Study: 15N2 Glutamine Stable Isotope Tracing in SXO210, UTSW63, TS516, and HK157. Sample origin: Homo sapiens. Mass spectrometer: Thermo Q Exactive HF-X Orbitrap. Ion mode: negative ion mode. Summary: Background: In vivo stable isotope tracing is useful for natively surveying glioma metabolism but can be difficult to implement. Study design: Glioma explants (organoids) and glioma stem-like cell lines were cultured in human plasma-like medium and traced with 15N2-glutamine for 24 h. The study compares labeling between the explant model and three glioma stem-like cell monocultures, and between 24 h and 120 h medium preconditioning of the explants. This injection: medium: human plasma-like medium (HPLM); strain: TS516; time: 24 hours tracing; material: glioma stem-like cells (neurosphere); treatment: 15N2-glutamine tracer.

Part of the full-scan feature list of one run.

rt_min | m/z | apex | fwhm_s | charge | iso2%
1.09 | 384.971 | 1.0e7 | 154 | 1 | -
1.09 | 298.943 | 2.5e6 | 5 | - | -
1.09 | 227.033 | 2.2e6 | 5 | - | -
1.11 | 255.233 | 1.3e8 | 11 | 1 | 1
1.11 | 283.264 | 7.2e7 | 13 | 1 | 2
1.11 | 311.168 | 3.7e7 | 9 | 1 | 4
1.11 | 297.153 | 1.7e7 | 8 | 1 | 4
1.11 | 265.148 | 1.3e7 | 7 | 1 | 4
1.11 | 281.248 | 1.0e7 | 13 | 1 | 7
1.11 | 212.021 | 5.0e6 | 5 | - | -
1.11 | 199.170 | 4.0e6 | 5 | - | -
1.11 | 241.217 | 2.5e6 | 11 | 1 | -
1.11 | 225.072 | 2.5e6 | 6 | 1 | 6
1.11 | 213.018 | 1.9e6 | 6 | - | -
1.11 | 279.233 | 1.8e6 | 10 | 1 | -
1.11 | 374.245 | 1.4e6 | 7 | 1 | -
1.11 | 112.040 | 1.3e6 | 8 | - | -
1.11 | 205.159 | 1.3e6 | 7 | 1 | -
1.11 | 293.179 | 1.2e6 | 8 | 1 | -
1.11 | 236.096 | 1.1e6 | 8 | - | -
1.11 | 269.248 | 1.1e6 | 14 | 1 | -
1.12 | 325.184 | 2.5e7 | 10 | 1 | 4
1.12 | 339.200 | 1.1e7 | 11 | 1 | 4
1.12 | 227.201 | 6.8e6 | 11 | 1 | -
1.12 | 105.960 | 6.6e6 | 3 | - | -
1.12 | 253.217 | 5.7e6 | 11 | 1 | 16
1.12 | 223.037 | 3.3e6 | 16 | - | -
1.12 | 887.566 | 2.5e6 | 9 | 1 | 23
1.12 | 885.550 | 2.2e6 | 10 | 1 | -
1.12 | 135.945 | 2.0e6 | 13 | - | -
1.12 | 788.545 | 1.8e6 | 15 | 1 | -
1.12 | 861.550 | 1.6e6 | 10 | 1 | 26
1.12 | 151.051 | 1.5e6 | 7 | 1 | -
1.14 | 257.176 | 2.9e6 | 11 | 1 | -
1.14 | 786.529 | 9.4e5 | 16 | 1 | -
1.16 | 105.960 | 1.8e7 | 5 | 1 | 5
1.16 | 124.999 | 1.2e7 | 7 | - | -
1.16 | 142.051 | 6.0e6 | 8 | 1 | -
1.16 | 199.170 | 4.5e6 | 9 | 1 | -
1.16 | 211.056 | 3.0e6 | 8 | 1 | 4
1.16 | 225.186 | 1.4e6 | 10 | 1 | -
1.16 | 255.158 | 1.2e6 | 9 | 1 | -
1.18 | 212.021 | 8.7e6 | 5 | - | -
1.20 | 101.061 | 3.0e6 | 14 | - | -
1.20 | 260.032 | 1.3e6 | 192 | - | -
1.24 | 245.936 | 9.5e5 | 8 | - | -
1.28 | 212.021 | 1.1e7 | 25 | 1 | -
1.28 | 171.139 | 1.1e6 | 10 | 1 | -
1.28 | 170.028 | 9.9e5 | 9 | - | -
1.30 | 185.010 | 4.1e6 | 10 | - | -
1.30 | 87.045 | 1.0e6 | 54 | - | -
1.31 | 124.999 | 1.4e7 | 13 | - | -
1.33 | 193.100 | 2.8e6 | 6 | - | -
1.35 | 155.002 | 1.7e6 | 7 | - | -
1.37 | 157.123 | 4.8e6 | 10 | 1 | -
1.37 | 73.029 | 2.7e6 | 5 | - | -
1.39 | 109.004 | 3.5e6 | 25 | - | -
1.39 | 141.017 | 1.3e6 | 22 | - | -
1.41 | 209.094 | 2.9e6 | 9 | 1 | -
1.41 | 143.107 | 1.6e6 | 3 | - | -
1.41 | 146.024 | 1.3e6 | 9 | 1 | -
1.43 | 124.999 | 1.5e7 | 9 | - | -
1.43 | 136.015 | 4.5e6 | 85 | - | -
1.43 | 101.061 | 2.7e6 | 11 | - | -
1.45 | 223.037 | 4.0e6 | 49 | 1 | -
1.45 | 73.029 | 2.9e6 | 9 | - | -
1.45 | 185.994 | 2.6e6 | 85 | - | -
1.45 | 135.945 | 2.4e6 | 13 | - | -
1.45 | 136.999 | 2.1e6 | 25 | 1 | 4
1.47 | 94.981 | 6.4e6 | 6 | - | -
1.49 | 143.107 | 2.4e7 | 5 | 1 | -
1.52 | 94.980 | 7.0e6 | 7 | - | -
1.52 | 164.010 | 3.4e6 | 34 | - | -
1.54 | 143.107 | 2.4e7 | 6 | 1 | -
1.54 | 155.001 | 2.5e6 | 9 | - | -
1.60 | 124.999 | 1.4e7 | 3 | 1 | -
1.60 | 192.049 | 9.0e6 | 6 | 1 | 3
1.60 | 248.080 | 3.2e6 | 7 | - | -
1.60 | 73.029 | 2.7e6 | 7 | - | -
1.60 | 80.965 | 1.5e6 | 3 | - | -
1.62 | 185.010 | 4.4e6 | 93 | - | -
1.62 | 135.945 | 3.1e6 | 13 | 1 | 36
1.62 | 195.079 | 2.5e6 | 3 | 1 | -
1.62 | 136.999 | 2.1e6 | 24 | - | -
1.62 | 289.101 | 1.8e6 | 10 | 1 | -
1.64 | 124.999 | 1.5e7 | 11 | - | -
1.64 | 333.091 | 3.4e6 | 10 | 1 | 5
1.64 | 101.061 | 2.7e6 | 19 | - | -
1.64 | 180.031 | 1.2e6 | 145 | - | -
1.66 | 200.129 | 7.2e6 | 7 | 1 | -
1.66 | 164.010 | 3.3e6 | 22 | - | -
1.66 | 163.076 | 1.3e6 | 7 | 1 | -
1.66 | 100.946 | 1.0e6 | 5 | - | -
1.68 | 80.965 | 3.0e7 | 5 | - | -
1.68 | 206.013 | 2.4e7 | 6 | 1 | 4
1.68 | 129.092 | 2.4e6 | 7 | 1 | -
1.68 | 159.971 | 2.0e6 | 6 | - | -
1.68 | 82.961 | 1.2e6 | 6 | - | -
1.69 | 98.949 | 4.7e7 | 3 | - | -
1.69 | 212.021 | 1.1e7 | 9 | - | -
